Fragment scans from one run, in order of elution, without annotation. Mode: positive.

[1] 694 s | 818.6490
235.035 15
355.263 18
370.270 17
662.536 42
694.592 17
705.498 35
706.528 40
707.454 15
815.058 22
818.650 100

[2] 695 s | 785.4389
259.235 16
521.285 14
532.270 14
579.354 17
583.393 12
727.479 100
728.480 29
781.578 15
783.488 13
783.874 20

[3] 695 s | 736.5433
579.355 33
580.369 28
593.383 23
594.393 41
705.509 29
706.527 25
719.524 100
720.502 51
721.521 30
734.485 24

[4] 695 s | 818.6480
181.144 28
227.184 28
579.360 80
662.555 29
705.503 57
706.518 49
707.536 31
815.522 34
815.657 27
818.654 100

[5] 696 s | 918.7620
217.105 59
309.278 100
311.300 72
312.297 47
578.286 74
591.259 41
593.263 38
641.299 44
901.552 85
902.550 45

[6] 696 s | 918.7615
309.277 100
310.282 28
311.294 63
312.295 19
593.272 22
901.586 18
902.561 23
914.675 16
915.556 24
915.670 22

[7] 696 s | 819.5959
221.081 17
271.236 10
297.116 10
584.453 11
694.595 11
705.466 19
705.505 13
817.576 32
817.621 13
819.606 100

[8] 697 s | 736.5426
453.221 25
467.240 13
579.364 20
580.365 23
593.373 100
594.387 36
595.381 16
719.513 87
720.526 64
721.519 33

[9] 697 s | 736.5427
453.212 24
573.491 13
580.360 14
593.381 54
594.378 13
719.515 100
719.740 13
720.513 87
721.535 23
733.637 15

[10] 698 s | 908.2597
239.097 45
281.054 30
299.063 39
355.070 100
356.073 50
359.029 66
415.037 26
429.089 42
430.089 31
905.578 26

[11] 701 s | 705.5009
311.214 13
327.078 40
375.297 13
411.327 19
453.219 58
579.356 100
580.365 42
589.474 17
703.560 95
705.501 57

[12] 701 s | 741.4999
197.081 4
207.071 3
222.072 3
423.304 3
580.364 3
599.504 3
708.547 4
720.500 3
739.476 6
741.498 100

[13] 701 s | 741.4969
194.991 2
327.088 2
479.260 3
594.383 2
599.498 2
676.600 4
708.537 2
720.517 5
721.532 3
741.497 100

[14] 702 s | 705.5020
327.077 17
376.301 16
411.327 44
429.332 48
453.218 68
454.222 28
579.358 100
580.358 58
703.561 90
705.497 80

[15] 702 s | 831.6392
453.218 23
454.212 18
579.358 39
580.362 25
593.379 24
660.476 21
692.499 21
705.495 86
706.504 100
707.514 20

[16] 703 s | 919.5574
531.240 8
591.261 100
592.261 57
593.272 9
609.261 8
659.282 20
677.291 42
678.293 19
917.707 15
919.555 15

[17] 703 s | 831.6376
454.222 16
553.277 17
565.341 15
579.361 43
580.385 17
705.505 100
706.503 42
828.610 15
829.616 23
831.636 21

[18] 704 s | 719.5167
327.084 21
453.217 23
467.237 19
579.357 100
580.361 25
593.371 34
594.379 25
705.503 71
706.495 27
719.513 45

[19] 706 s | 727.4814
197.081 2
235.100 3
276.159 2
580.360 3
581.362 2
584.496 2
615.491 2
706.510 2
725.522 2
727.482 100

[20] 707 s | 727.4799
189.118 2
197.079 2
280.297 1
567.361 2
580.362 2
702.541 1
707.509 4
720.256 2
725.543 3
727.482 100

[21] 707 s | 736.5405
453.210 15
579.361 27
580.365 15
593.377 48
594.375 17
676.578 27
677.584 23
719.511 100
720.517 49
721.519 15

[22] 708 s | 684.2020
225.043 41
239.094 44
285.010 22
299.058 33
341.017 58
355.069 61
356.071 22
359.029 100
360.027 47
429.087 39

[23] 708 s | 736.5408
579.362 17
580.356 16
593.377 31
594.385 9
676.581 43
677.596 14
678.593 9
719.518 100
720.522 31
721.522 7

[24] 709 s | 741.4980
486.834 1
676.589 17
677.590 6
719.835 2
720.523 3
737.570 1
739.466 2
739.587 2
739.665 2
741.498 100

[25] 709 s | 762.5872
494.354 13
579.361 14
593.394 11
650.459 26
705.500 27
719.505 23
725.538 20
759.598 23
760.637 11
762.592 100

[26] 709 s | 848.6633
579.361 24
580.368 10
705.499 100
706.506 64
707.509 12
808.007 24
831.647 28
832.643 21
845.779 10
846.615 9

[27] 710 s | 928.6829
362.148 6
380.169 9
765.558 4
868.670 6
869.654 7
925.038 4
925.547 12
926.556 7
926.667 13
928.683 100

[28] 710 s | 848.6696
579.362 23
580.364 9
705.499 100
706.502 60
707.497 12
719.516 9
807.992 20
831.642 27
832.628 13
845.607 10

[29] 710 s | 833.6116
267.088 25
454.216 16
579.359 25
580.364 16
705.495 33
706.500 40
719.526 24
773.603 14
831.637 32
833.616 100

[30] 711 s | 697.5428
224.152 19
239.128 51
317.171 100
419.237 26
419.263 36
586.492 20
595.480 18
597.481 18
695.534 44
697.540 38

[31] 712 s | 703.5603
394.300 5
429.337 6
453.224 5
579.362 9
589.478 8
590.483 8
686.537 6
700.563 5
701.606 5
703.559 100

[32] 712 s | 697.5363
239.123 100
317.178 65
419.233 47
420.238 30
420.267 22
575.493 50
595.466 20
694.610 31
695.531 20
695.614 25

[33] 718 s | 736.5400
328.081 9
453.226 13
467.230 9
579.359 19
580.372 8
593.377 29
594.378 10
719.518 100
720.520 38
721.510 5

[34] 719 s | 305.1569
180.158 9
204.152 8
227.135 6
246.221 7
248.908 7
250.137 6
256.895 9
287.126 10
303.207 6
305.157 100

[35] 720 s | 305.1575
212.236 12
221.862 5
240.078 6
244.184 5
246.135 7
258.877 6
259.029 7
303.143 4
303.257 4
305.155 100

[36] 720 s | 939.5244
217.101 39
535.234 70
536.237 25
617.234 31
661.229 39
662.226 23
813.525 100
814.540 77
835.512 32
939.528 41

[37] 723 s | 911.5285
189.111 12
615.222 16
633.238 100
634.229 33
848.649 17
853.628 13
854.628 24
908.768 11
909.541 29
911.520 27

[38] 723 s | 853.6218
432.093 2
706.507 4
739.425 3
795.547 2
807.996 5
808.999 2
849.660 2
850.686 2
851.674 3
853.625 100

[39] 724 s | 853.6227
706.510 2
720.520 2
739.428 2
741.484 3
807.997 15
849.676 2
850.680 2
851.537 2
851.653 3
853.623 100

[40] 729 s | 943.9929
226.952 34
447.147 20
541.247 20
603.212 29
621.233 23
680.654 26
688.614 27
739.409 28
793.053 20
944.001 100

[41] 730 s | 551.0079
168.941 57
259.979 67
304.991 61
315.323 58
367.449 80
433.946 67
464.471 70
480.988 100
528.008 80
529.868 64

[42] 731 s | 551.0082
333.049 56
367.451 100
394.475 74
421.961 63
441.482 67
453.946 59
456.013 54
471.988 53
481.992 63
495.166 60

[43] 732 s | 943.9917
364.933 8
598.182 11
615.156 8
680.652 12
681.651 14
682.629 33
824.640 8
848.434 8
923.876 9
943.995 100

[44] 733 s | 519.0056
258.966 51
393.835 56
412.051 53
422.773 53
433.466 63
442.994 54
451.489 100
452.014 50
467.728 61
498.505 60

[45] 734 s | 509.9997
312.845 20
362.809 23
368.968 42
395.483 56
424.472 100
433.941 20
442.481 61
443.201 38
451.494 53
489.475 32

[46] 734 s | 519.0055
210.093 30
236.175 32
317.344 31
321.927 33
404.496 47
417.139 41
424.480 100
442.485 49
472.269 38
476.686 31

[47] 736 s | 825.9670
201.017 11
250.932 11
367.940 11
391.330 11
458.298 10
459.235 12
616.747 11
646.654 11
727.156 11
825.968 100

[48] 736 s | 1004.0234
265.150 21
358.903 22
480.182 21
511.085 24
556.297 21
769.405 24
805.490 32
921.993 40
943.988 100
944.980 45

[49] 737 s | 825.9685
214.917 15
262.926 17
439.280 10
465.412 11
579.151 10
632.676 11
654.958 12
760.664 11
822.022 12
825.968 100

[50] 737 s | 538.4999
281.010 58
368.977 53
389.778 50
395.472 53
424.487 100
433.935 51
442.477 96
464.490 51
480.471 69
498.503 71

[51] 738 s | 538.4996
292.870 81
383.735 75
385.263 73
424.981 73
433.222 87
442.485 72
448.414 68
453.942 100
485.758 79
498.499 71

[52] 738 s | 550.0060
207.027 42
257.104 46
329.988 45
381.279 55
453.970 100
454.933 43
454.967 42
469.247 48
480.797 50
545.975 67

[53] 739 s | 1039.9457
245.026 12
616.886 12
921.994 14
977.931 17
995.962 40
1013.952 12
1021.936 43
1022.207 13
1022.965 18
1039.936 100

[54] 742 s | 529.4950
250.946 58
300.860 43
376.006 63
386.477 74
395.488 81
424.470 100
433.474 46
451.487 63
478.896 61
498.492 61

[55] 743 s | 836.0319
225.045 24
252.908 18
294.946 12
317.799 11
554.800 11
557.763 16
705.826 15
807.997 100
808.996 43
836.028 66

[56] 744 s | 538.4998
318.794 33
378.324 33
395.487 100
429.380 40
431.795 37
433.943 56
437.697 36
442.214 38
451.481 33
480.477 50

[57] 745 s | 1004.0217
489.778 8
502.737 7
565.973 7
652.118 8
808.289 14
865.080 8
891.666 7
922.013 22
943.991 100
944.990 26

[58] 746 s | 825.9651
486.005 4
583.897 4
589.147 5
680.262 4
694.067 4
711.315 4
822.008 9
822.050 4
823.034 4
825.964 100

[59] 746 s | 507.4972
302.957 52
338.772 65
377.972 71
395.485 80
424.469 80
424.496 49
432.481 75
433.474 74
442.481 100
451.481 58

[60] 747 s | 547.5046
321.115 62
359.972 80
367.452 84
377.462 52
385.476 62
400.320 61
403.181 53
420.199 67
454.940 100
489.487 62

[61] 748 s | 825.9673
557.184 4
581.266 5
583.926 6
668.146 3
675.715 4
696.910 4
701.734 4
759.563 4
822.023 5
825.967 100

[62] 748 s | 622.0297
255.055 9
389.799 9
478.964 9
496.103 9
503.099 16
513.222 13
530.739 11
537.292 10
539.996 39
622.030 100

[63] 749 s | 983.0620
359.022 17
416.903 21
764.958 19
789.982 15
796.793 15
922.012 100
922.141 16
923.013 49
944.002 18
967.977 14

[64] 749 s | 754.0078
278.054 11
323.826 11
469.794 13
511.724 16
522.891 12
599.166 10
642.543 13
711.951 100
712.957 28
713.955 39

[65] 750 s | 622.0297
257.801 17
345.154 15
371.760 15
388.772 10
433.368 11
457.816 13
558.024 10
564.151 13
570.057 10
622.027 100

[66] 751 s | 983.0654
528.789 10
659.718 10
726.627 13
752.608 9
839.999 9
868.371 12
922.016 100
923.010 37
927.355 10
943.938 10

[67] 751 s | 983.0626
464.831 16
563.977 10
624.125 9
690.636 9
779.778 13
870.804 9
922.004 100
923.023 15
943.992 26
980.014 10

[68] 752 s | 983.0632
471.847 12
526.487 11
638.368 9
766.171 9
808.020 9
835.831 9
922.009 100
923.000 14
923.063 11
943.992 11

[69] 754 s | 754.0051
325.964 16
443.893 16
497.044 13
510.703 21
578.815 13
711.953 100
712.959 27
712.995 15
713.954 17
714.963 15

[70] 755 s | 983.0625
376.918 15
427.872 9
490.004 7
657.970 6
744.729 7
789.998 10
922.004 100
923.017 32
943.978 11
967.991 9

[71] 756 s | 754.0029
451.975 12
474.777 12
556.958 12
563.349 16
579.946 15
599.944 13
608.712 12
711.960 100
712.963 17
713.953 24

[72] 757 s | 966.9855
601.694 9
865.957 9
887.533 9
911.665 10
922.009 100
923.014 29
924.018 11
943.668 14
949.458 14
957.983 9

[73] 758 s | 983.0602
334.856 7
464.499 8
561.988 8
759.687 7
760.287 8
819.066 8
899.913 7
922.008 100
923.013 29
944.011 9

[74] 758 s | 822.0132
265.191 72
307.893 100
322.780 57
361.669 66
493.112 83
528.609 73
565.996 63
570.684 77
592.255 69
693.936 63

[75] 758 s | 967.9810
408.374 21
424.008 16
440.248 13
566.156 14
770.640 16
789.986 17
922.008 100
923.011 17
949.521 20
965.443 14

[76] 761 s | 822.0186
340.832 20
405.011 18
460.910 15
540.670 15
563.805 15
592.669 28
621.109 19
632.286 17
680.700 16
822.021 100

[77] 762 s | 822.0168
242.980 12
409.806 10
431.706 11
433.959 13
467.400 10
493.366 11
557.971 10
604.013 9
617.756 11
822.013 100

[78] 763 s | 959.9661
440.107 11
480.970 11
658.763 13
697.672 14
710.775 10
776.650 14
789.991 11
852.789 17
924.045 11
957.987 100

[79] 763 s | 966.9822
528.533 12
600.719 12
750.187 9
812.550 12
907.944 10
922.006 100
923.004 23
925.925 9
949.032 11
952.444 14

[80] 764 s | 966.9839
452.303 23
519.521 19
789.982 16
893.051 13
901.994 11
922.000 100
922.987 17
923.032 13
941.993 13
951.470 12

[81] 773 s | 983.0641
421.205 6
426.408 5
526.520 9
584.624 7
640.912 5
737.783 6
922.006 100
923.006 11
923.057 10
944.005 13

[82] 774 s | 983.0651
492.927 12
534.258 9
602.809 10
625.160 11
704.775 12
790.007 10
892.474 10
922.005 100
923.008 37
944.000 14

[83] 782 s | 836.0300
322.856 27
360.821 15
549.956 18
571.787 14
573.744 17
658.864 18
808.004 100
809.006 26
809.069 19
836.022 52

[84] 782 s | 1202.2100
249.141 12
281.209 44
532.712 24
606.885 12
765.589 13
943.996 100
945.004 29
1029.931 12
1085.953 13
1120.470 12

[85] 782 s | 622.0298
326.965 9
340.941 9
362.957 10
381.831 12
460.867 10
469.009 13
477.983 13
481.850 10
540.010 18
622.026 100

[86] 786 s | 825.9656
303.097 4
581.927 3
593.786 3
625.749 4
651.232 6
657.844 4
693.954 7
822.027 8
823.018 5
825.965 100

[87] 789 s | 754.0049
461.806 14
477.785 7
528.789 9
548.212 8
559.124 6
579.938 12
708.013 7
711.956 100
712.957 32
713.957 24

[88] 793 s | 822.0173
344.015 22
370.883 13
490.823 13
635.089 17
660.675 10
678.975 13
693.683 15
693.931 14
740.616 10
822.012 100

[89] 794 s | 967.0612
525.974 10
600.773 11
671.703 13
694.535 12
789.987 12
790.042 11
802.741 16
922.009 100
923.012 36
950.976 16

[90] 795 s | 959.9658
399.858 15
444.537 16
538.743 11
665.029 9
790.952 12
818.552 8
897.936 9
921.960 8
922.005 15
957.985 100

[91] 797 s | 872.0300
291.958 22
502.775 12
528.724 12
565.816 16
592.827 15
642.713 14
692.704 11
798.810 11
829.995 100
845.010 13

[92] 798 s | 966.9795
427.385 15
433.878 23
461.805 17
696.698 15
848.191 19
893.219 18
922.006 100
923.033 34
924.013 19
950.998 15

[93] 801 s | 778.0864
434.743 13
524.770 15
528.723 12
585.613 10
607.239 10
681.766 10
693.992 100
694.051 16
715.822 13
720.799 10

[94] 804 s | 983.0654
447.220 9
655.627 7
742.171 9
809.024 7
872.945 9
922.016 100
922.505 8
923.013 33
944.005 27
969.453 10

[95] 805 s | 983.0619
396.855 17
503.278 20
511.768 18
533.241 18
569.262 14
618.844 21
842.425 15
922.017 100
923.032 34
943.997 39

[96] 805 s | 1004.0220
453.884 7
489.999 5
651.812 4
652.582 4
682.772 7
789.921 4
877.327 4
922.017 11
943.993 100
945.007 24

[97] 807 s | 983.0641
299.080 11
468.922 15
591.834 11
680.834 12
768.758 10
922.009 100
922.174 10
922.214 13
923.014 25
944.016 14

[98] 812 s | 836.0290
431.944 11
497.793 13
530.441 14
556.034 14
611.943 11
703.061 9
807.997 100
808.992 20
810.023 10
836.031 60

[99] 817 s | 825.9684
197.108 3
513.239 3
522.977 4
594.818 3
619.802 5
693.940 3
708.789 3
787.914 3
822.023 12
825.962 100

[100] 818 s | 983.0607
394.797 10
562.886 11
635.248 16
665.804 12
715.632 15
728.711 17
922.017 100
923.049 19
924.009 12
943.977 28

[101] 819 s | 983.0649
428.160 11
544.843 11
640.700 12
682.847 10
739.054 11
750.880 9
896.019 8
922.007 100
923.011 18
943.969 13

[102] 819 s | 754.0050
259.904 12
352.830 14
364.444 16
671.458 17
711.955 100
712.964 19
713.831 13
713.944 27
713.975 24
714.961 14

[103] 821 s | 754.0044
344.362 13
507.016 10
554.755 8
557.821 11
599.978 14
622.704 7
656.793 8
711.961 100
712.977 30
713.967 20

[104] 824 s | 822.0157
211.133 12
340.417 12
522.785 14
564.826 11
584.728 11
600.754 14
622.826 11
678.761 14
708.954 11
822.013 100

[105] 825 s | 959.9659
333.961 13
340.925 16
393.954 15
792.577 15
814.604 11
828.554 12
915.946 11
922.007 19
923.029 14
957.982 100

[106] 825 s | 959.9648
380.905 13
424.470 11
424.497 13
558.894 9
691.157 9
718.662 13
790.000 12
824.169 10
879.132 10
957.988 100

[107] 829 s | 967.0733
648.075 14
694.722 11
708.629 14
715.269 19
789.994 13
902.015 11
921.955 11
922.013 100
923.011 31
964.052 14

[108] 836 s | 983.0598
221.091 10
355.013 10
371.947 9
378.414 12
514.726 11
767.910 9
799.730 10
922.016 100
922.996 30
924.023 17

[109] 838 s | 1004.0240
498.494 7
536.854 5
748.707 6
769.993 6
770.757 6
802.748 6
921.991 7
923.010 6
943.991 100
944.993 19

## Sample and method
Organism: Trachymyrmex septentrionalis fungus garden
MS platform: maXis
Material: fungus garden
Method: C18 reversed phase, ESI, maXis Q-TOF
Extract: dichloromethane/methanol
Project: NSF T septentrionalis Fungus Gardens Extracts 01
